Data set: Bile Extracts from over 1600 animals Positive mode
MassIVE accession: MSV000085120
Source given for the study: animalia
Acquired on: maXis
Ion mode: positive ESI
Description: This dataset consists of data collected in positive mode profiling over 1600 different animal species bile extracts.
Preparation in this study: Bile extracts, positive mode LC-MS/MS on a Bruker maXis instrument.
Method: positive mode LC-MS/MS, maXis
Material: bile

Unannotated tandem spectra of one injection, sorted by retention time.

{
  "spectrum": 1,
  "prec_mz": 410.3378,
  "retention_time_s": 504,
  "mz_array": [123.108,125.001,184.074,185.069,189.027,264.265,265.185,265.275,266.279,278.284,301.097,301.142,306.273,410.338],
  "intensity_array": [4,6,100,6,4,52,3,16,3,13,3,9,4,38]
}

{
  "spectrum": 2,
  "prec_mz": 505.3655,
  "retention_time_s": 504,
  "mz_array": [140.069,168.072,179.091,179.128,252.876,295.211,307.260,447.340,459.320,460.320,461.334,465.366,503.355,505.365],
  "intensity_array": [2,3,2,3,4,3,3,3,6,3,5,2,3,100]
}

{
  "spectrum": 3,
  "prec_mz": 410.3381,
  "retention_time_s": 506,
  "mz_array": [104.111,124.997,151.107,184.073,185.073,264.205,264.236,264.270,265.272,278.285,293.306,301.134,363.079,410.339],
  "intensity_array": [4,6,4,100,5,5,13,45,11,7,5,5,4,9]
}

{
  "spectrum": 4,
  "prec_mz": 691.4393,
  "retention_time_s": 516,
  "mz_array": [184.076,205.082,233.084,251.093,252.099,269.104,308.150,516.321,628.457,631.423,632.417,688.477,689.478,691.429],
  "intensity_array": [26,14,26,77,24,47,21,15,31,24,24,79,66,100]
}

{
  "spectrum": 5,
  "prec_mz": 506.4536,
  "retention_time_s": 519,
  "mz_array": [147.113,176.101,177.157,184.892,239.210,277.118,461.334,504.317,506.453],
  "intensity_array": [3,3,3,3,3,3,7,4,100]
}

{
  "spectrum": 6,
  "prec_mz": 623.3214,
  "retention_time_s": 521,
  "mz_array": [331.948,393.962,455.987,475.990,477.990,540.009,541.012,558.015,577.275,578.291,579.293,595.302,596.332,623.326],
  "intensity_array": [9,10,9,15,18,33,9,15,8,22,7,11,8,100]
}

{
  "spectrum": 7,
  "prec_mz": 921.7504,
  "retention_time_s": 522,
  "mz_array": [146.982,317.210,378.908,599.496,600.510,637.464,639.508,723.494,726.517,782.578,783.575,784.574,785.607,921.756],
  "intensity_array": [24,27,5,8,8,5,6,6,5,10,10,18,8,100]
}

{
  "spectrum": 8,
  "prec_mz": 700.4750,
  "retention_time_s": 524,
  "mz_array": [184.073,226.950,256.134,264.263,274.138,292.155,302.135,320.152,528.333,529.322,588.359,640.443,641.467,700.477],
  "intensity_array": [58,23,12,17,10,12,12,38,22,11,9,16,18,100]
}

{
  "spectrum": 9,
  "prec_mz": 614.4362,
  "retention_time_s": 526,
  "mz_array": [261.175,270.977,284.218,339.165,355.078,359.238,360.224,390.186,502.182,502.314,503.318,612.382,612.480,614.436],
  "intensity_array": [3,3,4,3,3,3,3,6,3,22,9,4,3,100]
}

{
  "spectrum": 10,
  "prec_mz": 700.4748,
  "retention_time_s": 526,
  "mz_array": [184.074,200.952,226.877,226.950,228.139,264.273,274.144,320.143,321.154,588.354,589.356,640.444,697.557,700.481],
  "intensity_array": [100,14,8,24,9,9,9,14,12,13,9,12,13,49]
}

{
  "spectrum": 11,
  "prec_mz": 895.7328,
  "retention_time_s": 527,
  "mz_array": [146.983,184.070,317.210,318.215,319.219,320.237,321.223,615.497,639.445,639.501,774.564,778.591,837.685,895.735],
  "intensity_array": [19,11,49,10,14,7,8,8,8,18,8,9,8,100]
}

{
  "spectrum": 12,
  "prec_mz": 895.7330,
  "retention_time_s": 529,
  "mz_array": [146.984,226.951,317.202,318.222,319.219,321.240,436.881,447.347,611.474,613.469,615.461,639.498,893.700,895.737],
  "intensity_array": [11,11,15,8,13,9,15,9,10,7,8,12,12,100]
}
